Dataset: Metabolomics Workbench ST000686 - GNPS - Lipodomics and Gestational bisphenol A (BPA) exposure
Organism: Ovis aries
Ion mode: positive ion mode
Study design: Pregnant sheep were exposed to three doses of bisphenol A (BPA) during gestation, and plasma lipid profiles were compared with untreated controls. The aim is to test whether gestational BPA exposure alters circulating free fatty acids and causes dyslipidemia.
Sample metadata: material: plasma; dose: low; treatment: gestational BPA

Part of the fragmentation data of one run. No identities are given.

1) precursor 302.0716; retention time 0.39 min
136.9396:100 138.9372:53 137.9422:47 219.9456:38 112.8953:26 220.9397:17 218.9436:15 203.9715:6 202.9684:6 244.7870:3 256.1132:3 121.9694:2

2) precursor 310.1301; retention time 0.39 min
114.8922:100 112.8954:68 212.8699:28 136.9391:27 252.8562:8 138.9374:8 234.9159:7 236.9165:7 210.8711:4 211.8764:3 170.8529:3 96.9204:3 212.9691:2 192.0370:2 293.1767:2

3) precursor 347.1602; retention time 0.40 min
166.9495:100 136.9379:18 112.8955:17 264.9248:15 265.0284:14 270.8271:12 249.0290:12 114.8927:11 272.8259:11 167.9550:9 249.9290:8 151.9518:8 315.1341:8 249.0510:7 249.0736:6 227.1197:6 264.9833:6 218.9432:6 248.7783:5 248.9360:5 248.9525:5 165.9670:4 265.0615:4 150.9758:3 203.1121:3 122.9256:3 191.9792:3 303.1923:3

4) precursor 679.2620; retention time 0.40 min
580.9028:100 316.9194:91 581.9070:72 498.8985:68 483.1958:64 136.9391:63 581.1689:63 318.9177:60 482.9222:56 218.9418:54 480.9290:49 300.9462:49 236.9157:46 138.9373:41 483.9269:36 112.8952:36 499.9004:35 220.9402:34 294.8728:33 302.9473:33 234.9149:33 292.8742:28 597.8770:27 581.7369:26 579.9120:23 578.9042:22 299.1392:21 319.9188:21

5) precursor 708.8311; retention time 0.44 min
610.8530:100 512.8749:94 332.8940:72 234.9165:67 316.9202:65 414.8972:53 708.8308:47 136.9391:26 218.9423:19 528.8495:15 430.8703:10 626.8303:3

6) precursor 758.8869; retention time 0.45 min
758.8862:100 578.9048:75 316.9199:70 480.9275:65 300.9460:48 660.9083:36 562.9305:33 496.9005:30 218.9425:28 594.8787:23 398.9243:22 234.9166:18 136.9389:17 464.9533:12 414.8974:11 382.9499:10 332.8947:9 562.7621:4 676.8818:4 284.9729:4 512.8737:3 292.8770:3 578.7410:3 308.8499:2 464.7882:2 660.7368:2 202.9690:2 480.7602:2

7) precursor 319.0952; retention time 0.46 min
138.9384:100 136.9401:58 319.0977:53 220.9416:41 236.9157:24 218.9435:22 94.9299:7 274.9093:6 301.2183:2

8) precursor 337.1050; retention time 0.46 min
337.1071:100 138.9382:31 236.9162:20 238.9151:18 140.9364:11 136.9398:11 178.8737:7 292.8842:6 176.8762:4 172.9056:3 96.9256:2 114.8925:2 194.9044:2 277.2190:2 220.8886:2 133.1037:1 295.2260:1 277.0558:1 239.0547:1 135.1148:1 156.0397:1 94.9289:1 255.1221:1 209.1335:1 112.8967:1 180.9772:1 171.1228:1 254.9067:1

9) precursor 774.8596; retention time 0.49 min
774.8610:100 594.8743:98 316.9203:98 496.9044:65 578.9025:54 480.9240:47 218.9435:39 676.8839:35 234.9192:33 512.8743:29 300.9444:26 398.9222:25 481.0971:24 324.9049:24 595.1348:23 414.8996:22 578.8264:20 340.8773:20 677.1353:16 136.9403:16 744.8312:15 715.0656:15 332.8939:15 316.8355:15 676.9928:14 426.1320:14 415.0555:14 625.1716:14

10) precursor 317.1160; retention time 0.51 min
136.9397:100 317.1151:68 218.9427:41 234.9161:15 235.0488:3

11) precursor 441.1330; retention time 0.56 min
441.1310:100 119.0852:82 381.1783:6 359.1513:5 423.3287:5 178.8746:4 277.0880:4 240.1473:4 380.9529:4 276.9030:4 367.1581:4 339.1243:3 96.9270:3 298.9483:2 159.1190:2 260.9339:2 359.2182:2

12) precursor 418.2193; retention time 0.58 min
418.2211:100 120.0882:95 119.0848:88 121.0913:23 135.0778:6 122.0942:6 136.0825:4 137.0854:3 107.0869:3 91.0545:3 133.0634:3 134.0649:3 117.0701:3 236.1596:2 118.0738:2

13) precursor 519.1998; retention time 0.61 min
437.1948:100 519.1988:10 459.1785:3

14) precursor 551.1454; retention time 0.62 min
453.1683:100 551.1383:21 491.1299:2

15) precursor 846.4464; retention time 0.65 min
415.2115:100 432.2380:48 846.4439:20 119.0848:15 281.1377:8 135.0795:5 295.1166:2

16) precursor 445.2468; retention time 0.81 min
445.2463:100 59.0620:30 385.2039:6 325.2052:3 437.1899:2 367.1974:2 147.1190:1 248.1805:1 236.1537:1

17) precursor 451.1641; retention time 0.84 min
331.1309:100 395.1022:94 433.1553:38 175.0148:38 377.0928:35 387.1926:34 391.1708:17 321.0298:15 165.0307:14 313.1210:12 337.1185:11 339.0403:10 410.1776:8 275.0666:7 147.0204:6 239.0413:5 83.0482:5 117.0115:5 231.0782:5 317.1359:5 135.0199:4 369.1798:4 181.0240:3 147.1158:3 391.2187:3 283.1095:2 273.1094:2 120.0854:2

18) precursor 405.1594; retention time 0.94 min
349.0962:100 405.1609:96 293.0328:31 175.0135:22 133.0631:5 345.2360:5 227.0449:5 134.0682:4 337.1833:4 119.0239:4 332.1342:3 370.2573:3 83.0498:2 343.2203:2 388.1894:2 345.1340:2

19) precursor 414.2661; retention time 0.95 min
119.0845:100 397.2013:70 414.2641:27 263.1269:22 135.0791:18 133.0635:8 247.1674:8 396.2534:6 247.1310:5 168.1009:5 182.0805:5 159.1153:4 129.0533:4 217.1204:4 107.0851:4 157.0970:3 199.1092:3 133.0996:2 386.2691:2 397.2942:2 88.1123:2

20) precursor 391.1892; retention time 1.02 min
391.1884:100 149.0224:43 167.0330:11 335.1018:7 241.1203:6 331.1759:6 173.0968:5 279.1549:4 163.0722:3 173.0649:3 145.0976:2 195.1342:2 297.1996:2 71.0864:2 113.1311:1 158.0699:1 317.1522:1 197.1886:1

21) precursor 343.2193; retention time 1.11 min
163.0749:100 343.2233:75 105.0331:25 283.2635:16 302.1462:9 247.2388:6 265.2551:6 327.0085:6 261.1842:4 283.2278:4 327.0725:4 326.2241:4 275.2430:4 79.0612:3 301.1419:3 293.2404:3 153.0529:3 229.1107:2 219.2076:2 205.1965:2 196.0971:2 105.0733:2 171.1447:2

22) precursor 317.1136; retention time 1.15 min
317.1161:100 256.9665:20 282.2496:19 300.2597:8 264.2419:8 274.9758:8 281.2509:5 300.2680:3 216.9530:3 82.0790:2 246.2338:2 196.9515:2 81.0717:2 299.2642:2 98.9760:2 154.1708:2 150.1373:2 222.1913:2 214.9513:2 95.0841:1 155.1382:1 134.1024:1 109.1005:1 213.2404:1 55.0568:1 113.0772:1 83.0881:1 299.2324:1

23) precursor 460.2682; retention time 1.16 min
460.2715:100 415.2122:76 119.0850:57 419.1840:53 135.0793:13 281.1396:9 133.0634:9 425.2373:7 249.1113:5 231.1014:4 295.1196:4 443.2372:3 309.1691:3 413.8724:3 301.1434:2 442.3456:2 133.0292:2 397.1987:2 115.0547:2 249.1244:2 107.0883:2 187.1107:2 227.1423:2 383.1891:2

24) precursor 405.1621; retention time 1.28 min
405.1648:100 349.0956:44 293.0343:9 175.0133:7 388.1898:7 59.0664:3 83.0521:3 373.2786:3 271.0861:2 133.0669:2 360.2876:1 325.2724:1 256.9668:1 231.0758:1 57.0715:1

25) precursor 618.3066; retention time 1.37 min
618.3101:100 558.2887:23 502.2592:7 499.2132:5 104.1065:5 319.1934:4 542.3251:4 455.1878:4 443.1870:2 473.2045:1 487.1615:1 337.2044:1 439.2118:1 296.0572:1 559.2535:1 544.3209:1 483.2500:1 439.1925:1 162.9440:1 146.9810:1 236.9826:1 479.1927:1

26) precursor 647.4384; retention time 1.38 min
647.4382:100 104.1074:18 347.1921:3 587.2918:1 587.4047:1 566.3326:1 461.2839:1 455.1873:1 629.2796:1 588.3074:1 323.1927:1 60.0838:1

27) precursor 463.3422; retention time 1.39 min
463.3377:100 362.2223:33 370.7343:24 343.1860:14 446.1154:13 177.1124:13 298.9493:9 155.0990:8 323.1954:7 418.2145:5 362.7220:5 57.0734:5 89.0643:5 133.0861:4 71.0874:4 445.3268:4 221.1408:4 459.2779:3 73.0353:2 89.0581:2 87.0414:1

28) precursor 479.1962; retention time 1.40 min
479.1946:100 273.0294:39 419.1847:24 127.0138:10 83.0483:7 243.0131:6 179.0443:6 338.2825:5 147.0192:5 117.0139:5 227.0653:4 117.0070:4 449.7326:3 195.0396:3 211.0442:3 213.0494:3 259.0109:2 477.6584:2 353.1897:1 147.0808:1 104.1075:1

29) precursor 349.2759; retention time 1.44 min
349.2719:100 267.1655:16 314.9265:6 286.8924:5 285.1675:3 332.9431:2 317.2109:2 289.1502:2 331.9536:2 147.1150:2 305.1754:2 308.1874:1 173.1288:1 332.9322:1 155.1087:1 149.1315:1

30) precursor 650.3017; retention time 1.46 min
650.2976:100 592.3369:88 533.2662:38 568.3882:10 568.3375:9 648.3516:9 323.1954:6

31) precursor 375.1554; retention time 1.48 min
317.1772:100 375.1566:60 173.0560:49 157.0997:48 142.0764:25 225.0883:19 141.0686:13 335.1873:9 129.0923:9 130.0939:8 256.9677:7 177.1141:7 161.1307:5 317.2132:4 288.8979:4 129.0744:3 149.0660:3 294.2103:3 274.1688:3

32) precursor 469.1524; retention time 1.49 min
469.1539:100 349.1674:33 367.1804:12 119.0851:6 419.3212:3 409.1715:3 409.1972:3 452.3528:2 349.1991:2 409.2224:1 184.0724:1 381.2537:1 377.3096:1

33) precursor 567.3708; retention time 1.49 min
567.3683:100 508.2516:43 507.1539:7 507.2451:6 104.1081:5 146.9819:2 464.2310:2 533.2569:2 425.1501:1 525.1598:1 471.2403:1 105.1092:1 325.1181:1

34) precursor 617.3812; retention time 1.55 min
617.3872:100 557.1686:5 535.3073:3 317.1762:3 339.1686:3 514.1956:2 519.3317:2 460.2670:2 559.2939:1 558.1726:1 534.2921:1 304.0254:1 453.3451:1 339.2371:1 475.1697:1 497.2053:1 497.2234:1 476.2179:1

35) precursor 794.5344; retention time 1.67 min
794.5273:100 518.3226:62 459.2482:18 437.2049:17 540.3101:8 516.6544:2 104.1073:2

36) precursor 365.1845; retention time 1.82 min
365.1841:100 305.2227:13 348.2447:13 323.2281:6 197.1291:5 333.2381:3 135.1147:2 291.2275:1 236.1212:1

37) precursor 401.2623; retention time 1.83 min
401.2669:100 281.1787:26 343.1959:16 341.1881:13 299.1892:12 341.0920:4 319.1952:4 359.1890:4 341.2700:4 85.0286:2 193.1017:2 359.2479:1 317.1848:1 109.1020:1 392.7539:1

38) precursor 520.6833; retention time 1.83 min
184.0726:100 401.1964:54 461.2520:52 502.3282:28 465.1769:28 259.0134:20 104.1087:14 213.0488:13 460.2473:12 124.9989:7 195.0442:6 419.2337:6 86.1003:5 147.9885:4 465.2029:4 461.1579:4 105.1110:4 117.0074:3 185.0792:2 146.9807:2 133.0832:2 479.2296:2

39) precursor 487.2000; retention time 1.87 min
487.2019:100 219.0535:15 353.1293:11 280.9972:1

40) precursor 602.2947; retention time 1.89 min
602.2952:100 544.3377:95 485.2641:42 104.1059:6 545.3419:4 146.9793:4 321.1992:3 567.3886:3 439.3373:3 339.2873:3 320.2016:2 546.3517:2 544.2227:2

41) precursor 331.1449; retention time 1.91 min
235.1479:100 220.1240:76 331.1470:18 223.1473:11 205.1004:10 313.1374:6 281.1118:6 237.1636:4 234.1406:3 222.1397:3 193.0998:3 208.1271:3 98.9861:2 236.1569:2

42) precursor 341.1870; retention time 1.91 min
341.1866:100 301.1433:10 265.0551:8 229.0401:8 309.2386:7 281.2451:6 220.1240:4 281.1869:4 152.0611:4 247.0569:4 305.2545:3 277.2204:3

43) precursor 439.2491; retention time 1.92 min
319.1947:100 337.2051:21 439.2484:18 379.2167:9 379.2487:3 135.0807:3 263.1290:2

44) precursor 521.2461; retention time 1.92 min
401.1967:100 465.1803:80 259.0124:44 213.0512:32 184.0731:17 461.2037:15 195.0414:15 409.1744:9 319.1916:6 147.0163:5 104.1085:4 463.2272:4 417.3908:4 409.1252:4 504.3407:3 503.3429:3 479.2205:3 406.2457:3 337.2033:3 165.0285:2 129.0085:2 504.2600:2

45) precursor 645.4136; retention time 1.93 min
645.4144:100 560.3105:25 485.2654:19 544.3408:12 621.4345:8 343.2001:5 319.1938:4 585.2838:4 341.1814:3 533.3378:3 365.1503:2 628.4722:2 303.2162:1 621.4583:1 585.4119:1 342.1949:1 133.0871:1 279.2319:1

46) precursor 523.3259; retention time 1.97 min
184.0728:100 505.3488:40 185.0758:27 104.1071:20 105.1105:5 124.9992:5 340.2943:4 521.6793:4 86.0970:3 446.2749:2 258.1104:2

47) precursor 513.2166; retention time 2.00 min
457.1519:100 513.2143:31 184.0722:8 186.0772:3 185.0760:3

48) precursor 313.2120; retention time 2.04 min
313.2117:100 149.0218:90 91.0539:80 205.0842:19 121.0266:5 239.0705:4 65.0381:2 253.1883:2 111.0809:2 295.2427:2 281.2119:2

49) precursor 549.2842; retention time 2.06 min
532.2812:100 119.0852:31 490.2423:20 120.0885:10 398.2054:7 489.2219:7 133.0645:5 263.1275:5 104.1065:5 264.1316:5 377.0924:4 412.1872:4 397.2043:3 531.2814:3 433.1571:2 308.1223:2 411.1811:2 184.0719:2 134.0683:2

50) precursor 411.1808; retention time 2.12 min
133.0645:100 411.1819:80 215.1059:7 296.1801:7 133.0901:6 277.1075:6 105.0686:5 351.2282:4 327.0750:4 261.1193:4 243.1038:3 393.3324:3 145.0987:3 135.0778:3 296.6877:3 375.3364:2 347.1733:2

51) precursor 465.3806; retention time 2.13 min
259.0128:100 213.0518:92 195.0409:23 283.1763:23 147.0184:13 117.0084:11 409.1152:9 113.0003:9 465.3846:8 165.0300:7 447.1709:6 301.2209:6 345.2173:4 229.0041:4 447.2653:4 345.2090:3 83.0479:3 89.0592:3 448.1582:3 448.2338:3 323.2105:3 409.1372:2 239.1482:2 192.9619:2 133.0831:2 177.1114:2
